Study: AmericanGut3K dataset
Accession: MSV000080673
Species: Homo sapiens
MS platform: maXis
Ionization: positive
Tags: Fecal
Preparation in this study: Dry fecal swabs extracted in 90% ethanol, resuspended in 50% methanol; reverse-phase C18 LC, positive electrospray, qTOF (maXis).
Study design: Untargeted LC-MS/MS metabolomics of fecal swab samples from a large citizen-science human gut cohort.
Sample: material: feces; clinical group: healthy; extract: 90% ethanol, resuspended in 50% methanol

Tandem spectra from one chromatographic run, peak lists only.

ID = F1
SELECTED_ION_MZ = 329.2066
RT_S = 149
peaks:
89.0591;100%, 327.2002;92%, 133.0846;86%, 177.1109;34%, 134.0888;10%, 239.1477;7%, 283.1741;7%, 329.2068;6%,
221.1371;5%, 178.1152;5%
END

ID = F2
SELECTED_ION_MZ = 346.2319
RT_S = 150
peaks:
327.2002;100%, 89.0590;47%, 133.0849;41%, 328.2037;25%, 177.1107;17%, 344.2273;6%, 134.0878;5%, 329.2070;4%,
283.1737;4%, 178.1149;3%
END

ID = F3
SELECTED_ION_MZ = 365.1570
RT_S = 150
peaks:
363.1619;100%, 305.1579;12%, 365.1580;11%
END

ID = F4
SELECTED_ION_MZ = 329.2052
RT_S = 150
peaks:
327.2008;100%, 89.0588;100%, 133.0852;99%, 177.1113;42%, 134.0876;9%, 283.1779;9%, 90.0625;9%, 221.1387;7%,
239.1476;7%, 178.1153;6%
END

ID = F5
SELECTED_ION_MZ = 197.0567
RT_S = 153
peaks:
197.0552;100%, 168.0514;37%, 126.0426;22%, 127.0843;12%, 146.0444;10%, 154.9393;9%, 167.0041;9%, 174.9684;8%,
145.0495;7%, 151.0734;7%
END

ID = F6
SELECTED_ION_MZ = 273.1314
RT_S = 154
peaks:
273.1283;100%, 246.9461;10%, 156.0107;7%, 201.1069;7%, 229.0643;7%, 243.0838;7%, 115.0398;7%, 184.0776;6%,
218.0614;6%, 223.0844;6%
END

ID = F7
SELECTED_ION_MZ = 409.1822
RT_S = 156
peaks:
407.1863;100%, 409.1826;77%, 231.0851;3%, 363.1584;3%, 331.1821;3%, 210.1172;2%, 169.0491;2%, 390.3490;2%,
89.0588;2%, 199.1612;2%
END

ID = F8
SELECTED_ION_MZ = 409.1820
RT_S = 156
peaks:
407.1884;100%, 409.1848;56%, 349.1834;8%, 407.1335;3%, 350.1839;2%
END

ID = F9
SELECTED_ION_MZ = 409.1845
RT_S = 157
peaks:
407.1878;100%, 409.1857;12%, 349.1823;11%
END

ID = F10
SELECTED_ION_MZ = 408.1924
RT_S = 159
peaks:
408.1913;100%, 349.1803;45%, 350.1825;5%, 351.1908;4%
END

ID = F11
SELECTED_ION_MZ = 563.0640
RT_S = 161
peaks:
293.0131;100%, 295.0080;15%, 294.0141;11%, 129.0991;3%, 479.2690;3%, 481.2634;3%, 499.2333;3%, 269.0442;3%,
437.1324;2%, 539.1165;2%
END

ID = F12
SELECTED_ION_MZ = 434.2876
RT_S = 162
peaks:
415.2534;100%, 133.0852;41%, 89.0590;41%, 432.2799;33%, 416.2570;21%, 177.1102;18%, 221.1375;7%, 417.2568;5%,
134.0891;3%, 87.0442;2%
END

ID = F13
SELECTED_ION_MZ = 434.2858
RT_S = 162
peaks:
415.2533;100%, 133.0851;35%, 89.0589;32%, 432.2800;31%, 416.2556;24%, 177.1111;19%, 221.1375;6%, 417.2595;5%,
371.2257;3%, 327.1992;3%
END

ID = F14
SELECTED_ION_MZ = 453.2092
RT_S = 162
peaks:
453.2098;100%, 451.2137;67%, 363.1659;6%, 395.0932;3%, 231.0278;2%, 283.1181;2%, 415.3755;2%, 359.8266;2%,
412.9778;2%, 123.0819;2%
END

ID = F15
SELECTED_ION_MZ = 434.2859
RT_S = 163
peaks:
415.2532;100%, 133.0849;37%, 432.2797;33%, 89.0589;31%, 416.2571;23%, 177.1110;18%, 221.1380;7%, 417.2590;5%,
371.2267;3%, 327.1997;3%
END

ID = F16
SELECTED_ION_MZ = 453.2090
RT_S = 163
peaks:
451.2146;100%, 453.2106;52%, 393.2095;13%
END

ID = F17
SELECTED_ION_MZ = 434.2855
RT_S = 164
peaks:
415.2535;100%, 133.0849;37%, 89.0589;35%, 432.2796;33%, 416.2567;21%, 177.1111;18%, 221.1373;6%, 417.2592;5%,
371.2271;4%, 134.0883;3%
END

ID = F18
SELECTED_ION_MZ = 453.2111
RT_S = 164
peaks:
451.2148;100%, 453.2139;12%, 393.2096;11%, 394.2125;2%
END

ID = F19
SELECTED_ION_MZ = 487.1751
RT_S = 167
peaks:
487.1754;100%, 429.1703;31%, 430.1764;6%, 423.2251;4%, 443.1868;2%, 285.1338;2%, 424.2296;2%, 267.1218;2%,
327.1364;2%, 431.1801;2%
END

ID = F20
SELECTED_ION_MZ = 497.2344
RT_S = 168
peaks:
497.2373;100%, 495.2406;41%, 265.1048;4%, 254.0867;3%, 165.0970;2%, 150.1159;2%, 238.0548;2%, 356.2448;2%,
261.1355;2%, 330.1994;2%
END

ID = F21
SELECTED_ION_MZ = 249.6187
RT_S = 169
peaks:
227.1023;100%, 189.0439;81%, 233.0697;49%, 183.0764;41%, 161.0632;38%, 207.0537;37%, 205.0922;21%, 89.0594;20%,
163.0253;17%, 125.0354;16%
END

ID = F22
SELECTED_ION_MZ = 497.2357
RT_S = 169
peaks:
495.2408;100%, 497.2359;47%, 437.2354;10%
END

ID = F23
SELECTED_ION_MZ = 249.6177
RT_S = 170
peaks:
227.1034;100%, 205.0893;77%, 207.0517;61%, 233.0702;54%, 189.0428;44%, 145.0166;34%, 161.0638;34%, 183.0693;29%,
228.1071;29%, 111.1038;20%
END

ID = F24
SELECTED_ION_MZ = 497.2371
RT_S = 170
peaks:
495.2409;100%, 437.2353;10%, 497.2368;9%, 438.2372;2%
END

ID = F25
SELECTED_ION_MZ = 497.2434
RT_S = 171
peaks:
495.2403;100%, 437.2352;12%, 497.2415;7%, 438.2393;3%
END

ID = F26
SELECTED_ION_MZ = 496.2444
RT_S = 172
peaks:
496.2443;100%, 437.2365;58%, 438.2373;10%
END

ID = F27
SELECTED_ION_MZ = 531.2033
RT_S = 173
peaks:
531.2043;100%, 473.1964;39%, 474.1990;10%, 528.2941;5%, 487.2168;2%, 89.0593;2%, 239.0855;2%, 189.0390;2%,
277.0841;2%, 511.2005;2%
END

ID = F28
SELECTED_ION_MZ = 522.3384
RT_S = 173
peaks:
503.3063;100%, 520.3324;91%, 133.0851;39%, 89.0592;36%, 504.3096;22%, 177.1113;19%, 221.1376;6%, 505.3117;5%,
522.3377;5%, 265.1627;4%
END

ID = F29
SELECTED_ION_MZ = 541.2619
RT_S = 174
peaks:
541.2635;100%, 539.2692;36%, 477.5245;2%, 523.2534;2%, 360.9886;2%, 327.8722;2%, 315.1692;2%, 319.0985;2%,
438.1108;2%, 281.1014;2%
END

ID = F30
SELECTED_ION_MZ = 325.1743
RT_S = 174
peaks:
164.0695;100%, 182.0802;98%, 136.0755;32%, 126.0951;12%, 183.0888;9%, 325.1753;8%, 124.0738;7%, 150.0514;7%,
165.0767;6%, 123.0928;4%
END

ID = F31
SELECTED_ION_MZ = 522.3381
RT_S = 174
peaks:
503.3061;100%, 520.3326;98%, 133.0851;37%, 89.0590;36%, 504.3089;22%, 177.1111;20%, 221.1372;8%, 522.3369;5%,
505.3096;5%, 265.1632;3%
END

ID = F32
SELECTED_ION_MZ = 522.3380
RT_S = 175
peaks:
503.3062;100%, 520.3325;94%, 133.0850;51%, 89.0589;49%, 177.1114;22%, 504.3097;22%, 221.1371;7%, 522.3387;5%,
505.3095;5%, 134.0885;4%
END

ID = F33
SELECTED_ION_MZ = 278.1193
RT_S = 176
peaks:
278.1198;100%, 227.1078;16%, 205.0895;15%, 183.0770;11%, 147.0373;10%, 201.1182;9%, 203.0771;9%, 221.1971;8%,
130.9989;7%, 80.9469;7%
END

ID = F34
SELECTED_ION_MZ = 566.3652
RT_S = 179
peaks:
564.3597;100%, 547.3327;65%, 89.0590;39%, 133.0851;38%, 548.3366;17%, 177.1112;14%, 566.3644;7%, 549.3383;4%,
221.1375;4%, 87.0431;3%
END

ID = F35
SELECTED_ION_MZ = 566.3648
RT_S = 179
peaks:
564.3586;100%, 547.3323;63%, 133.0848;28%, 89.0590;25%, 548.3354;16%, 177.1111;12%, 566.3658;6%, 549.3376;4%,
221.1380;4%, 87.0437;3%
END

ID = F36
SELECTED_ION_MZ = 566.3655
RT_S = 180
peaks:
564.3589;100%, 547.3322;66%, 133.0851;41%, 89.0589;38%, 177.1110;16%, 548.3348;15%, 566.3638;5%, 549.3381;4%,
221.1366;4%, 87.0433;3%
END

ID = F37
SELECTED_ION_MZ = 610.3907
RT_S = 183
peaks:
608.3854;100%, 591.3585;44%, 133.0848;35%, 89.0589;30%, 177.1110;13%, 592.3606;12%, 610.3907;7%, 87.0430;3%,
221.1371;3%, 593.3647;3%
END

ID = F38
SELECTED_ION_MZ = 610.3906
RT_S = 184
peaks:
608.3856;100%, 591.3581;43%, 89.0590;30%, 133.0850;29%, 177.1108;13%, 592.3618;10%, 610.3898;6%, 87.0433;4%,
221.1374;4%, 593.3634;3%
END

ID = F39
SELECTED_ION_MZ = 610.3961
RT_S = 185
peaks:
608.3848;100%, 591.3587;42%, 89.0591;35%, 133.0849;30%, 177.1112;14%, 592.3624;12%, 610.3911;7%, 221.1376;4%,
593.3629;3%, 87.0432;3%
END

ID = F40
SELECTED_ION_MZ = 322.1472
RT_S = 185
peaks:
322.1470;100%, 204.0707;22%, 139.0526;20%, 159.0495;18%, 168.0528;18%, 203.0767;16%, 103.0766;15%, 177.1153;14%,
89.0579;13%, 218.1022;13%
END

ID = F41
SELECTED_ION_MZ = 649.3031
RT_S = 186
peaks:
649.3030;100%, 221.1375;4%, 287.1541;4%, 629.2942;4%, 635.3906;4%, 103.0397;4%, 646.3068;3%, 647.2460;3%,
308.0772;3%, 198.0960;3%
END

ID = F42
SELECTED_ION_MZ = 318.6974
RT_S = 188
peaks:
133.0846;100%, 89.0589;99%, 177.1119;41%, 155.0981;36%, 124.0797;27%, 102.0673;26%, 80.0531;18%, 111.0717;11%,
146.0937;9%, 90.0634;7%
END

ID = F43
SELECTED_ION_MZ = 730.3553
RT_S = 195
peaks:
730.3563;100%, 671.3466;53%, 672.3499;19%, 613.3412;16%, 727.4061;5%, 614.3413;4%, 673.3557;3%, 726.4003;3%,
103.0374;2%
END

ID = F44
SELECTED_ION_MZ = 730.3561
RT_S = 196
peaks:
730.3558;100%, 671.3470;58%, 672.3485;20%, 613.3438;18%, 103.0382;4%, 614.3453;4%, 673.3539;4%, 726.3964;4%,
727.4109;3%, 615.3452;2%
END

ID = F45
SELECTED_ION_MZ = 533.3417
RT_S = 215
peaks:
133.0845;100%, 89.0592;76%, 177.1101;66%, 524.8288;64%, 527.3051;36%, 525.3282;35%, 533.3444;29%, 221.1353;27%,
199.1224;19%, 254.1435;17%
END

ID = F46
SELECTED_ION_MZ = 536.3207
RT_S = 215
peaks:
133.0846;100%, 89.0580;97%, 527.3080;52%, 177.1131;48%, 144.0774;30%, 525.3315;29%, 221.1393;25%, 166.0892;22%,
536.3195;21%, 243.1528;20%
END

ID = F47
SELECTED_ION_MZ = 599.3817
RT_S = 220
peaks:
599.3813;100%, 133.0852;96%, 89.0593;94%, 590.8685;94%, 591.3710;58%, 177.1114;48%, 593.3501;46%, 221.1386;27%,
593.8469;25%, 591.8714;23%
END

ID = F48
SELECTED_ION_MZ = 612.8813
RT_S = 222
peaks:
133.0849;100%, 89.0591;60%, 611.3371;44%, 177.1113;37%, 468.2506;30%, 612.8793;25%, 221.1369;25%, 593.3332;21%,
199.1250;18%, 243.1516;17%
END

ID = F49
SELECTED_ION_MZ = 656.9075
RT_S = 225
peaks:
89.0593;100%, 133.0848;89%, 177.1108;70%, 656.9097;29%, 296.1933;16%, 655.3469;14%, 653.3814;14%, 80.0529;12%,
221.1363;12%, 87.0446;12%
END

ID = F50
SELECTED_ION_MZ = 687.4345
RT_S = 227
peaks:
687.4358;100%, 133.0835;94%, 89.0600;70%, 177.1117;53%, 679.4276;46%, 678.9202;40%, 681.3918;28%, 124.0795;24%,
679.9267;18%, 276.1507;18%
END

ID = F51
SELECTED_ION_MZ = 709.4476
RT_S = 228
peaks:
709.4534;100%, 133.0856;67%, 89.0577;32%, 701.4404;29%, 700.9355;29%, 177.1106;16%, 221.1368;13%, 134.0898;11%,
265.1691;10%, 701.9370;10%
END

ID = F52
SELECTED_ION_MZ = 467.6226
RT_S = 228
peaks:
89.0590;100%, 133.0852;92%, 177.1107;70%, 215.1280;69%, 155.0986;29%, 124.0823;23%, 144.0777;23%, 166.0887;21%,
210.1145;19%, 435.2542;17%
END

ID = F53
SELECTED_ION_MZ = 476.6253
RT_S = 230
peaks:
133.0849;100%, 177.1114;80%, 89.0592;76%, 124.0791;32%, 80.0542;28%, 155.0971;23%, 102.0677;22%, 146.0926;22%,
199.1216;21%, 221.1379;18%
END

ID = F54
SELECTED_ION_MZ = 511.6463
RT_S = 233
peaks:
133.0846;100%, 215.1277;92%, 177.1121;82%, 89.0584;75%, 497.2959;25%, 124.0798;23%, 479.2827;23%, 221.1370;22%,
199.1224;19%, 102.0664;18%
END

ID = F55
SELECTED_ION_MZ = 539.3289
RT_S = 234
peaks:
133.0849;100%, 89.0595;77%, 215.1273;62%, 177.1116;51%, 134.0886;27%, 210.1142;23%, 265.1649;23%, 221.1351;21%,
188.1037;20%, 243.1497;18%
END

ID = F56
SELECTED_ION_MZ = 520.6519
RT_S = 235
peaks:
133.0850;100%, 89.0597;65%, 177.1109;59%, 124.0798;35%, 155.0956;32%, 80.0534;20%, 102.0662;18%, 221.1364;16%,
199.1243;16%, 134.0914;10%
END

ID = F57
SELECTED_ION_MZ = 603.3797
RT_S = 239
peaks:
215.1264;100%, 259.1536;22%, 303.1792;20%, 133.0845;19%, 585.3486;17%, 216.1309;16%, 89.0590;16%, 567.3420;14%,
601.3362;12%, 125.0953;8%
END

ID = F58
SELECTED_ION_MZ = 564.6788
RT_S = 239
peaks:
133.0840;100%, 89.0590;89%, 177.1111;76%, 124.0800;50%, 221.1372;47%, 155.0979;46%, 265.1687;17%, 102.0655;17%,
175.0946;16%, 188.1040;16%
END

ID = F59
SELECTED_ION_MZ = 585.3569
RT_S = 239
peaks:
89.0589;100%, 133.0840;79%, 177.1122;50%, 215.1259;45%, 155.1019;36%, 199.1250;33%, 567.3327;28%, 221.1374;25%,
102.0683;24%, 188.1019;23%
END

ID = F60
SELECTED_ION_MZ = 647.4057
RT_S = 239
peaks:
215.1268;100%, 647.4005;27%, 133.0847;24%, 303.1807;15%, 89.0585;14%, 611.3723;12%, 259.1561;12%, 629.3848;12%,
216.1275;10%, 347.2032;10%
END

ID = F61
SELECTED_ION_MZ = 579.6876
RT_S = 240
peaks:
133.0848;100%, 177.1111;67%, 89.0579;56%, 199.1277;22%, 232.1329;21%, 177.0533;17%, 221.1380;17%, 577.3264;14%,
124.0838;14%, 322.1970;13%
END

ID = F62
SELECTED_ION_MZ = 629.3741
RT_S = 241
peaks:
133.0852;100%, 215.1250;95%, 89.0590;80%, 177.1108;56%, 629.3762;56%, 627.3826;44%, 611.3734;38%, 216.1296;27%,
188.0986;19%, 193.0567;18%
END

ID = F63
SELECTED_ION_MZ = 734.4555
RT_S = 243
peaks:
734.4590;100%, 215.1259;79%, 259.1532;24%, 303.1784;22%, 177.1092;14%, 133.0865;13%, 197.1104;9%, 309.0446;7%,
219.1341;7%, 134.9987;6%
END

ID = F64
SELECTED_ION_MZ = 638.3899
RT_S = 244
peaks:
133.0853;100%, 177.1122;83%, 89.0583;76%, 124.0772;29%, 102.0672;24%, 199.1278;23%, 155.0967;17%, 243.1498;15%,
309.1968;14%, 221.1394;14%
END

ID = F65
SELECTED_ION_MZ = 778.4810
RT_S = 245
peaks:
215.1274;100%, 778.4845;89%, 259.1509;24%, 303.1746;21%, 216.1260;14%, 133.0848;13%, 119.0533;11%, 143.0741;11%,
93.0601;10%, 426.1625;10%
END

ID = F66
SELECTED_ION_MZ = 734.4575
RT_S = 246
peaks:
215.1289;100%, 734.4567;57%, 303.1814;48%, 133.0847;32%, 259.1549;25%, 177.1056;21%, 197.1185;13%, 89.0606;12%,
591.3301;11%, 216.1336;11%
END

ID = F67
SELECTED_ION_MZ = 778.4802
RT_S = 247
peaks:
215.1271;100%, 778.4830;96%, 303.1789;19%, 259.1576;19%, 241.1421;11%, 133.0858;10%, 177.1131;9%, 216.1352;9%,
743.4437;8%, 285.1749;8%
END

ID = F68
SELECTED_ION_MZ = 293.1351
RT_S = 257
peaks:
293.1367;100%, 95.0831;13%, 99.0815;10%, 215.1242;9%, 268.9189;9%, 107.0852;9%, 211.1331;9%, 99.0461;8%,
215.1661;7%, 212.1402;7%
END

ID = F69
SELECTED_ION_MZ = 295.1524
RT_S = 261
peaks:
295.1567;100%, 95.0871;53%, 235.1264;46%, 105.0687;46%, 217.1040;36%, 266.0664;31%, 201.1612;29%, 279.2363;25%,
237.0707;23%, 121.0667;22%
END

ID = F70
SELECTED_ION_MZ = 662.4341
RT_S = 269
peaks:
143.1065;100%, 662.4362;96%, 171.1353;15%, 133.0840;12%, 645.4009;9%, 543.3199;9%, 633.2655;9%, 646.4110;9%,
659.0703;8%, 659.3877;8%
END

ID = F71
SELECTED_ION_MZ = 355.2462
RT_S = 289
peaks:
355.2477;100%, 337.2641;7%, 136.0516;5%, 337.1850;5%, 353.1510;5%, 177.1354;4%, 194.0961;4%, 201.0724;4%,
165.1236;4%, 148.0789;4%
END

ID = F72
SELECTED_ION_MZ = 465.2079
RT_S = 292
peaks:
465.2123;100%, 145.0993;28%, 405.1878;19%, 431.2987;10%, 448.2998;7%, 147.1195;7%, 407.1986;7%, 119.0840;7%,
347.1816;7%, 165.0779;6%
END

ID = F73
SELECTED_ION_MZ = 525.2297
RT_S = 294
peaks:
525.2321;100%, 145.1029;16%, 405.1978;15%, 159.1157;15%, 203.1418;14%, 465.2168;13%, 161.1319;11%, 406.1829;10%,
117.0671;10%, 345.1753;10%
END

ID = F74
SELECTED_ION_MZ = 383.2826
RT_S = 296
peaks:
171.1370;100%, 365.2542;13%, 172.1416;12%, 366.2629;2%
END

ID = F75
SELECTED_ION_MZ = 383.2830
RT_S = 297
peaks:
171.1368;100%, 365.2519;11%, 172.1405;11%, 366.2551;3%
END

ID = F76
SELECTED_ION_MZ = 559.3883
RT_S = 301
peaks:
171.1373;100%, 541.3575;16%, 559.3888;11%, 172.1406;10%, 542.3619;5%, 89.0587;5%, 133.0849;5%, 177.1113;3%
END

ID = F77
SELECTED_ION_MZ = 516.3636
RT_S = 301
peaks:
171.1372;100%, 514.3577;21%, 497.3315;17%, 172.1404;10%, 133.0851;5%, 89.0584;4%, 498.3348;4%, 177.1116;2%
END

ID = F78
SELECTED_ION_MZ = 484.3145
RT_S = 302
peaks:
171.1370;100%, 484.3091;31%, 172.1393;17%, 467.2854;10%, 171.1109;7%, 103.0366;7%, 468.2885;6%, 449.2730;4%,
482.2156;3%, 463.2463;3%
END

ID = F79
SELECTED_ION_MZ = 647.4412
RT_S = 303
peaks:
171.1370;100%, 647.4399;16%, 629.4109;10%, 172.1398;9%, 133.0838;6%, 89.0592;5%, 630.4118;4%, 177.1117;3%
END

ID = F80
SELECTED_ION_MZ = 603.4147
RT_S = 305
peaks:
171.1369;100%, 585.3842;16%, 603.4124;13%, 172.1398;11%, 133.0842;6%, 89.0593;6%, 586.3888;3%, 177.1107;2%
END

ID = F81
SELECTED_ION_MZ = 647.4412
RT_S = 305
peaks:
171.1371;100%, 647.4420;19%, 172.1411;9%, 133.0849;9%, 629.4125;8%, 89.0590;6%, 630.4158;3%, 177.1126;2%
END

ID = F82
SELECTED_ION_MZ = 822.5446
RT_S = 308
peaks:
171.1371;100%, 822.5451;62%, 133.0849;10%, 172.1417;9%, 89.0597;8%, 805.5186;6%, 700.3232;3%, 285.1024;3%,
343.1267;3%, 132.0005;2%
END

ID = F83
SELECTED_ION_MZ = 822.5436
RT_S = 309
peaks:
171.1364;100%, 822.5453;49%, 89.0588;18%, 172.1420;17%, 133.0841;15%, 215.1602;9%, 127.1111;5%, 805.5225;5%,
340.2020;4%, 508.7025;4%
END

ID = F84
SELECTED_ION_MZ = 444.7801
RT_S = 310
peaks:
171.1384;100%, 427.2863;30%, 205.1592;24%, 265.1847;16%, 188.1456;12%, 411.2824;12%, 429.2942;12%, 267.1739;11%,
119.0345;10%, 373.7245;10%
END

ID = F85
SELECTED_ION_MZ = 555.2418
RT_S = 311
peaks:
555.2452;100%, 553.2623;78%, 173.1304;51%, 495.2236;20%, 171.1349;16%, 493.2410;16%, 433.2222;16%, 435.1982;14%,
373.1903;9%, 174.1366;8%
END

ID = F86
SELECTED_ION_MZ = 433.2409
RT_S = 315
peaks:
119.0847;100%, 135.0787;50%, 415.2105;46%, 416.2161;15%, 129.0524;13%, 281.1394;11%, 405.1632;11%, 120.0883;9%,
423.1714;7%, 117.0672;6%
END

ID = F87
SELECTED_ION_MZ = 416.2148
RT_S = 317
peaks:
119.0848;100%, 120.0873;16%, 135.0790;13%, 133.0623;3%, 281.1368;3%, 85.0277;2%, 133.0996;2%
END

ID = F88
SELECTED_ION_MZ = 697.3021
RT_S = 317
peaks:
697.3069;100%, 637.2855;18%, 143.0881;13%, 585.2998;13%, 375.2263;12%, 223.1388;11%, 695.4285;11%, 577.2619;10%,
315.1904;9%, 598.7272;9%
END

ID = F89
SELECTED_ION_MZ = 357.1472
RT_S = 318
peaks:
357.1456;100%, 315.1823;17%, 314.1686;17%, 185.0266;15%, 289.1345;14%, 314.1956;13%, 81.0721;12%, 332.2048;12%,
353.7207;11%, 120.0841;11%
END

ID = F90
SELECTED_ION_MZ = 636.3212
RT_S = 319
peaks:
199.1472;100%, 559.2709;55%, 259.1682;44%, 200.1496;37%, 257.1891;23%, 557.2979;23%, 157.1022;22%, 143.0838;18%,
579.2771;17%, 636.3226;17%
END

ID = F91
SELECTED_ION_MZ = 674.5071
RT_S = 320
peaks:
674.5061;100%, 657.4971;24%, 175.1329;19%, 357.1464;17%, 343.1254;17%, 300.1891;16%, 153.0550;15%, 117.0907;15%,
155.0882;14%, 468.7248;14%
END

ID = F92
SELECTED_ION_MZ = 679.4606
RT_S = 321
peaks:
679.4644;100%, 335.1626;6%, 405.1625;4%, 676.5073;3%, 199.1455;2%, 354.2230;2%, 675.5278;2%, 676.4488;2%,
559.2874;2%, 677.4116;2%
END

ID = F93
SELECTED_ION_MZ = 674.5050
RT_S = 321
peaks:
674.5078;100%, 175.1298;33%, 657.4816;25%, 358.1452;21%, 291.2127;19%, 117.0887;19%, 233.1718;16%, 465.3442;15%,
490.6642;14%, 264.1598;14%
END

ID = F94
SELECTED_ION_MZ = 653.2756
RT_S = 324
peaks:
653.2764;100%, 121.1027;18%, 274.1806;16%, 327.2561;16%, 143.1019;16%, 642.0107;15%, 132.0879;14%, 402.2180;14%,
243.1493;13%, 566.6166;13%
END

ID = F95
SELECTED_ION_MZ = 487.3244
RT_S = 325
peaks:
487.3263;100%, 413.2543;31%, 187.1474;28%, 247.1654;21%, 293.2133;20%, 131.0850;20%, 353.2291;18%, 215.1830;18%,
189.1667;17%, 233.1883;16%
END

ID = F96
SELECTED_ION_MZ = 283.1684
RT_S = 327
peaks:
107.0480;100%, 283.1694;35%, 189.1282;14%, 108.0516;11%, 133.0625;9%, 147.0787;7%, 149.0972;3%, 237.1311;3%,
109.0987;2%, 145.0612;2%
END

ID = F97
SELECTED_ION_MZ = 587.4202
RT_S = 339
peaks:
199.1688;100%, 200.1721;13%, 569.3893;13%, 587.4221;11%, 133.0845;5%, 89.0586;4%, 570.3934;3%, 177.1100;2%
END

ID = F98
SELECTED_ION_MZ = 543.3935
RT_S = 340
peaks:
199.1685;100%, 525.3633;16%, 200.1721;13%, 543.3932;7%, 526.3653;5%, 133.0858;4%, 89.0587;3%
END

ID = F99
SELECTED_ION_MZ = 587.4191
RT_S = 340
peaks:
199.1686;100%, 569.3900;20%, 587.4202;17%, 200.1719;12%, 570.3932;8%, 133.0853;4%, 89.0586;4%, 177.1106;3%
END

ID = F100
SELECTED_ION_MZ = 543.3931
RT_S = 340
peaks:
199.1683;100%, 525.3643;15%, 200.1720;13%, 543.3918;7%, 133.0853;5%, 526.3661;5%, 89.0589;4%
END
